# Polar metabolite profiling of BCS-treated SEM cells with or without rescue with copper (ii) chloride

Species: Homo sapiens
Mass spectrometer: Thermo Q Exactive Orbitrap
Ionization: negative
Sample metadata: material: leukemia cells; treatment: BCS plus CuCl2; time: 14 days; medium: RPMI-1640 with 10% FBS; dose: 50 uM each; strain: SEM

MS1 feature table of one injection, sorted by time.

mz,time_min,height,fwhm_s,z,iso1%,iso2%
178.060,14.51,2.7e5,23,-,-,-
369.199,14.53,2.7e5,15,-,-,-
131.083,14.53,1.2e6,14,1,6,-
195.087,14.53,6.0e5,24,-,-,-
163.074,14.53,4.7e5,58,-,-,-
154.062,14.53,2.6e5,38,-,-,-
237.125,14.53,2.2e5,377,-,-,-
117.929,14.53,1.8e5,55,-,-,-
156.078,14.53,1.4e5,21,-,-,-
293.176,14.56,1.1e6,385,-,-,-
205.095,14.56,2.4e5,26,-,-,-
379.207,14.56,2.1e5,15,1,5,-
182.109,14.56,1.1e5,18,-,-,-
138.094,14.58,3.9e5,21,-,-,-
235.079,14.58,2.0e5,23,-,-,-
233.972,14.63,1.9e5,18,-,-,-
209.009,14.83,1.7e5,18,-,-,-
166.054,14.91,6.5e5,23,-,-,-
166.054,15.09,6.5e5,12,-,-,-
294.180,15.14,2.1e5,376,-,-,-
320.896,15.16,1.2e5,96,-,-,-
381.970,15.17,2.2e5,23,-,-,-
166.054,15.19,6.6e5,6,-,-,-
298.914,15.22,1.7e5,229,-,-,-
252.999,15.34,1.1e5,44,-,-,-
154.948,15.45,1.0e6,245,-,-,-
89.024,15.45,5.4e5,8,-,-,-
378.988,15.45,3.8e5,14,1,14,-
173.958,15.45,3.3e5,243,-,-,-
155.947,15.45,1.2e5,217,-,-,-
213.982,15.47,7.7e5,18,1,7,-
313.931,15.47,1.3e5,42,-,-,-
166.055,15.55,6.7e5,29,-,-,-
170.997,15.57,1.5e5,105,-,-,-
221.155,15.57,1.2e5,219,-,-,-
89.024,15.73,5.3e5,15,-,-,-
444.948,15.75,5.2e5,18,1,16,16
194.940,15.75,1.2e5,138,-,-,-
245.954,15.83,1.7e5,14,-,-,-
351.003,15.90,1.9e5,17,-,-,-
271.987,15.91,1.2e5,12,-,-,-
174.955,15.93,2.1e5,248,-,-,-
166.054,16.01,6.8e5,17,1,7,6
467.142,16.06,1.5e5,69,-,-,-
208.935,16.11,1.5e5,89,-,-,-
232.925,16.16,5.9e5,218,-,-,-
336.899,16.16,1.9e5,94,-,-,-
214.984,16.16,1.8e5,14,-,-,-
170.997,16.16,1.7e5,58,-,-,-
166.055,16.19,6.7e5,8,-,-,-
231.975,16.26,4.9e5,16,-,-,-
200.987,16.26,1.0e5,75,-,-,-
166.054,16.29,6.3e5,6,-,-,-
292.892,16.31,1.9e5,88,-,-,-
310.902,16.31,1.8e5,76,-,-,-
484.880,16.31,1.7e5,60,1,26,-
406.903,16.39,7.3e5,97,-,-,-
408.900,16.44,1.1e5,55,-,-,-
261.966,16.51,8.8e5,15,1,10,4
407.903,16.52,1.6e5,89,-,-,-
235.954,16.62,1.2e5,3,-,-,-
91.022,16.75,1.6e6,72,-,-,-
313.931,16.85,1.3e5,62,-,-,-
80.965,16.90,3.7e5,28,-,-,-
392.864,17.13,1.3e5,158,-,-,-
166.054,17.16,6.1e5,45,-,-,-
75.009,17.29,2.0e6,12,-,-,-
94.993,17.31,4.7e5,14,-,-,-
250.948,17.39,3.7e5,149,-,-,-
328.925,17.41,5.2e5,165,1,16,-
156.944,17.41,1.2e5,256,-,-,-
128.035,17.54,4.5e5,12,-,-,-
75.009,17.59,1.9e6,43,-,-,-
314.886,17.59,2.5e5,135,-,-,-
166.054,17.67,6.1e5,26,-,-,-
91.022,17.72,1.3e6,6,-,-,-
94.993,17.75,5.5e5,28,-,-,-
180.958,17.80,1.3e5,224,-,-,-
91.022,17.83,1.5e6,9,-,-,-
128.035,17.83,4.7e5,52,-,-,-
87.045,17.83,4.0e5,57,-,-,-
172.970,17.83,3.0e5,138,-,-,-
121.029,17.85,9.6e5,40,-,-,-
154.960,17.93,2.2e5,144,-,-,-
204.913,18.01,1.3e5,94,-,-,-
254.919,18.03,1.8e5,94,-,-,-
354.879,18.10,1.2e5,68,-,-,-
376.861,18.15,1.4e5,33,1,18,15
169.098,18.16,1.0e5,347,-,-,-
91.022,18.24,1.7e6,69,1,3,2
75.009,18.29,2.0e6,44,-,-,-
144.975,18.31,1.7e6,7,-,-,-
80.012,18.31,8.0e5,6,-,-,-
82.974,18.31,1.8e5,6,-,-,-
754.423,18.31,1.4e5,4,-,-,-
944.028,18.31,1.3e5,6,-,-,-
860.721,18.31,1.1e5,7,-,-,-
222.915,18.31,1.0e5,7,-,-,-
120.972,18.34,2.6e5,70,-,-,-
845.229,18.34,1.2e5,6,-,-,-
